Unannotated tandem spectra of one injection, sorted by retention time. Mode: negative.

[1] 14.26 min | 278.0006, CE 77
> 33 %: m/z 59.050 272.352

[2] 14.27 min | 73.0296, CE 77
> 33 %: m/z 73.030
≤ 8 %: m/z 72.993 72.919

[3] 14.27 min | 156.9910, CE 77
> 33 %: m/z 59.014
8–33 %: m/z 67.110 62.453 92.509
≤ 8 %: m/z 70.454 95.859

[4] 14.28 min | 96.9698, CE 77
> 33 %: m/z 78.959 79.958
8–33 %: m/z 78.965 84.046

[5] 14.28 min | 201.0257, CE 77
> 33 %: m/z 59.014
8–33 %: m/z 201.027 157.036
≤ 8 %: m/z 134.976 51.924

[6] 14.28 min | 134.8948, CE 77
> 33 %: m/z 134.895
8–33 %: m/z 99.926
≤ 8 %: m/z 62.107

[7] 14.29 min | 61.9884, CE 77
> 33 %: m/z 61.988
≤ 8 %: m/z 45.994

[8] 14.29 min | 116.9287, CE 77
> 33 %: m/z 116.929 99.926
8–33 %: m/z 73.030
≤ 8 %: m/z 84.905 92.064

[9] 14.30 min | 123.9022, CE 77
> 33 %: m/z 123.902
8–33 %: m/z 40.924 47.921 66.035

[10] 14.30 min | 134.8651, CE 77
> 33 %: m/z 134.866
8–33 %: m/z 99.926
≤ 8 %: m/z 89.090

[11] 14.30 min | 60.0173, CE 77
> 33 %: m/z 60.017
≤ 8 %: m/z 59.014

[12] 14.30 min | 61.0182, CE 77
> 33 %: m/z 61.018

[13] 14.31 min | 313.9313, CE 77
> 33 %: m/z 61.988
8–33 %: m/z 101.175 97.576 145.524 98.864 82.758 108.815

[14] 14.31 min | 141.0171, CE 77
> 33 %: m/z 59.014

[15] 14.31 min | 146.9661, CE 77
> 33 %: m/z 61.988
≤ 8 %: m/z 45.994

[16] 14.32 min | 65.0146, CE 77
> 33 %: m/z 65.015

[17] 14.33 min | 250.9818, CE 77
> 33 %: m/z 151.404 132.982 171.387 99.767

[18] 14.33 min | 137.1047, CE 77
> 33 %: m/z 137.105 99.926
8–33 %: m/z 94.981

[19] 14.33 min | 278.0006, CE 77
> 33 %: m/z 204.383 211.485 167.443

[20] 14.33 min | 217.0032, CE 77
> 33 %: m/z 59.014 174.993
8–33 %: m/z 217.004
≤ 8 %: m/z 49.930 203.250

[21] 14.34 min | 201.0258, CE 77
> 33 %: m/z 59.014
≤ 8 %: m/z 88.986 67.468 48.169

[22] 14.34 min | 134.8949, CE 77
> 33 %: m/z 134.895
≤ 8 %: m/z 99.926 46.015

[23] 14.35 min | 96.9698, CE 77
> 33 %: m/z 78.959
8–33 %: m/z 96.969 79.957 78.966

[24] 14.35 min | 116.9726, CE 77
> 33 %: m/z 99.926
8–33 %: m/z 73.030 42.062
≤ 8 %: m/z 45.912

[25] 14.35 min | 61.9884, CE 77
> 33 %: m/z 61.988
≤ 8 %: m/z 45.994

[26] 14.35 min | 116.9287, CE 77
> 33 %: m/z 116.929 99.926
8–33 %: m/z 73.029
≤ 8 %: m/z 110.078 70.003

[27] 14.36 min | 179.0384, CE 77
> 33 %: m/z 59.651 88.776 172.450 55.157 51.765 82.028

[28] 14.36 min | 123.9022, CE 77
> 33 %: m/z 123.902
8–33 %: m/z 43.138 60.036 40.715 51.728 56.060

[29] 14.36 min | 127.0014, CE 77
> 33 %: m/z 44.998

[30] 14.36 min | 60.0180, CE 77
> 33 %: m/z 60.017

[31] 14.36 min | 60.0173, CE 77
> 33 %: m/z 60.017
≤ 8 %: m/z 59.014

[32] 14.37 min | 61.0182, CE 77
> 33 %: m/z 61.018

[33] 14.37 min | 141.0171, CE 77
> 33 %: m/z 59.014

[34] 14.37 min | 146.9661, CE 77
> 33 %: m/z 61.988

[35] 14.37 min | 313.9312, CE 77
> 33 %: m/z 61.988
8–33 %: m/z 129.469 97.275 104.463 139.244 100.961 167.542

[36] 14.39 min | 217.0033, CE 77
> 33 %: m/z 59.014 174.993
8–33 %: m/z 217.004
≤ 8 %: m/z 48.508 60.632 51.735 215.333 59.349 138.516 53.138

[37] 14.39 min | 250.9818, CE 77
> 33 %: m/z 81.914 86.377 226.580 207.270 62.551 189.774 160.348 76.562

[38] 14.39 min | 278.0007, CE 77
> 33 %: m/z 52.474 246.458 180.579 132.186 79.391 96.950 85.515 221.939

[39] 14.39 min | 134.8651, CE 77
> 33 %: m/z 134.866
8–33 %: m/z 99.926
≤ 8 %: m/z 73.037 62.984

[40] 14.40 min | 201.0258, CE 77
> 33 %: m/z 59.014
≤ 8 %: m/z 157.036 98.467 85.392 55.066

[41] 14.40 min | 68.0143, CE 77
> 33 %: m/z 68.014 50.004
8–33 %: m/z 65.525 41.330

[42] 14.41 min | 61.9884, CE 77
> 33 %: m/z 61.988
≤ 8 %: m/z 45.994

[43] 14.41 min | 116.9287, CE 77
> 33 %: m/z 116.929 99.926
8–33 %: m/z 73.030

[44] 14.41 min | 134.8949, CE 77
> 33 %: m/z 134.895
8–33 %: m/z 99.926
≤ 8 %: m/z 48.628

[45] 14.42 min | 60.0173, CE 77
> 33 %: m/z 60.017

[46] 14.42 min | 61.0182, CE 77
> 33 %: m/z 61.018
≤ 8 %: m/z 47.012

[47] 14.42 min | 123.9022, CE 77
> 33 %: m/z 123.902
8–33 %: m/z 95.164 68.107 65.289 110.142

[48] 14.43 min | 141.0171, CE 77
> 33 %: m/z 59.014

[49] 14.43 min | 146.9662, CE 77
> 33 %: m/z 61.988
≤ 8 %: m/z 45.994

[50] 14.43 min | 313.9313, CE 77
> 33 %: m/z 61.989
8–33 %: m/z 53.938 231.949 84.037 306.756

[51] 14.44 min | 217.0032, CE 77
> 33 %: m/z 59.014
8–33 %: m/z 174.992 217.004
≤ 8 %: m/z 103.236 73.396 93.382 48.855 61.654 129.578

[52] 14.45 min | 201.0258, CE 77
> 33 %: m/z 59.014
≤ 8 %: m/z 201.027 157.036 161.843

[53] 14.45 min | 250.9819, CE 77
> 33 %: m/z 160.203 147.072 223.415 190.135

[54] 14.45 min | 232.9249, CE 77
> 33 %: m/z 214.914 232.925
8–33 %: m/z 126.911 154.948 161.842

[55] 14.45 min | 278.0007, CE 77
> 33 %: m/z 61.989 71.036 70.971 262.789

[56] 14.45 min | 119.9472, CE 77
> 33 %: m/z 61.988
8–33 %: m/z 95.111 43.030

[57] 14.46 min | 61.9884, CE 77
> 33 %: m/z 61.988
≤ 8 %: m/z 45.994

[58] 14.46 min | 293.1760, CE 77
> 33 %: m/z 221.155 236.105 220.147
8–33 %: m/z 274.881 192.116 219.069 290.814

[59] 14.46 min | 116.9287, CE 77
> 33 %: m/z 116.929 99.926
≤ 8 %: m/z 73.029 43.938

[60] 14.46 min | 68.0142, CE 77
> 33 %: m/z 68.014 50.004
8–33 %: m/z 53.204

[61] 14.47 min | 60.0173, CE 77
> 33 %: m/z 60.017
≤ 8 %: m/z 59.014

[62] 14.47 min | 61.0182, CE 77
> 33 %: m/z 61.018
≤ 8 %: m/z 60.993

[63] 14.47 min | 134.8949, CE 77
> 33 %: m/z 134.895
8–33 %: m/z 99.926
≤ 8 %: m/z 87.925 100.125

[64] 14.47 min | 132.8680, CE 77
> 33 %: m/z 132.868 115.004 71.014
≤ 8 %: m/z 43.019 72.993

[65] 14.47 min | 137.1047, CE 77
> 33 %: m/z 137.105
8–33 %: m/z 76.971

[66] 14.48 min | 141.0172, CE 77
> 33 %: m/z 59.014

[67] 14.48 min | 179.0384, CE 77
> 33 %: m/z 71.907 89.195 94.036 122.250 54.400

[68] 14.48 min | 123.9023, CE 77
> 33 %: m/z 123.902
8–33 %: m/z 109.785 56.339

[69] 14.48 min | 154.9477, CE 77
> 33 %: m/z 154.948
8–33 %: m/z 152.797 110.264 89.194

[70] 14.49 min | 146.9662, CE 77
> 33 %: m/z 61.988
≤ 8 %: m/z 45.994

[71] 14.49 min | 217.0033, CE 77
> 33 %: m/z 59.014
8–33 %: m/z 174.993
≤ 8 %: m/z 217.002 73.900

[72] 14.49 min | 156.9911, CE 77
> 33 %: m/z 59.014
8–33 %: m/z 59.018 93.295 60.662 44.576 65.669 64.299 40.094
≤ 8 %: m/z 125.228 90.265 60.251 99.486 66.525

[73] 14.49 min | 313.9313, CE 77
> 33 %: m/z 61.988
8–33 %: m/z 256.642 104.110 76.752 57.799

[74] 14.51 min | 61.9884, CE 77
> 33 %: m/z 61.988
≤ 8 %: m/z 45.994

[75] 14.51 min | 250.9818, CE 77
> 33 %: m/z 112.438 87.743 78.429 91.810

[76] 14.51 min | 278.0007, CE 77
> 33 %: m/z 110.625 54.002 124.413 143.385 79.950 78.253 137.077 62.189

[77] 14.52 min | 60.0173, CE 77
> 33 %: m/z 60.017

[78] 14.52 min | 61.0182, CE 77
> 33 %: m/z 61.018

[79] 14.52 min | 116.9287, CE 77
> 33 %: m/z 116.929 99.926
8–33 %: m/z 73.030
≤ 8 %: m/z 99.010

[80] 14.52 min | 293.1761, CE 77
> 33 %: m/z 221.155 236.106 220.147
8–33 %: m/z 192.117 159.876 274.880 68.939 71.014 214.772 88.925 75.069 185.011

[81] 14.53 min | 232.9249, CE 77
> 33 %: m/z 214.915 232.927
8–33 %: m/z 154.948

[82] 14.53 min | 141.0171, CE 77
> 33 %: m/z 59.014

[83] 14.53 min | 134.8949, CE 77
> 33 %: m/z 134.895
8–33 %: m/z 99.926
≤ 8 %: m/z 42.354 42.609 55.740 52.708 76.137

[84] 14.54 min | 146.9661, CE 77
> 33 %: m/z 61.988

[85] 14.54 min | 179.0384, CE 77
> 33 %: m/z 41.182 171.997 49.602 127.549

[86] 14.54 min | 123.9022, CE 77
> 33 %: m/z 123.902
8–33 %: m/z 55.050 57.248 70.178 88.289
≤ 8 %: m/z 64.642

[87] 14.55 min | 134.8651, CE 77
> 33 %: m/z 134.866
8–33 %: m/z 99.926
≤ 8 %: m/z 57.280 51.736 49.863 59.524 96.755 61.299 80.184

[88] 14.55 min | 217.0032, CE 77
> 33 %: m/z 59.014
8–33 %: m/z 174.993
≤ 8 %: m/z 80.464 107.536 68.258

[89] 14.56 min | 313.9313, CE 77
> 33 %: m/z 61.989
8–33 %: m/z 68.312 115.564 168.625 199.495 79.372 115.897 164.499 255.773

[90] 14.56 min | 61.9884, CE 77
> 33 %: m/z 61.988
≤ 8 %: m/z 45.994

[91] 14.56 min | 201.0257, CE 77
> 33 %: m/z 59.014
≤ 8 %: m/z 201.027 157.036 74.107

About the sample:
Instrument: Thermo Orbitrap Exploris 240
Run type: blank
Run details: material: Bacterial cells
Data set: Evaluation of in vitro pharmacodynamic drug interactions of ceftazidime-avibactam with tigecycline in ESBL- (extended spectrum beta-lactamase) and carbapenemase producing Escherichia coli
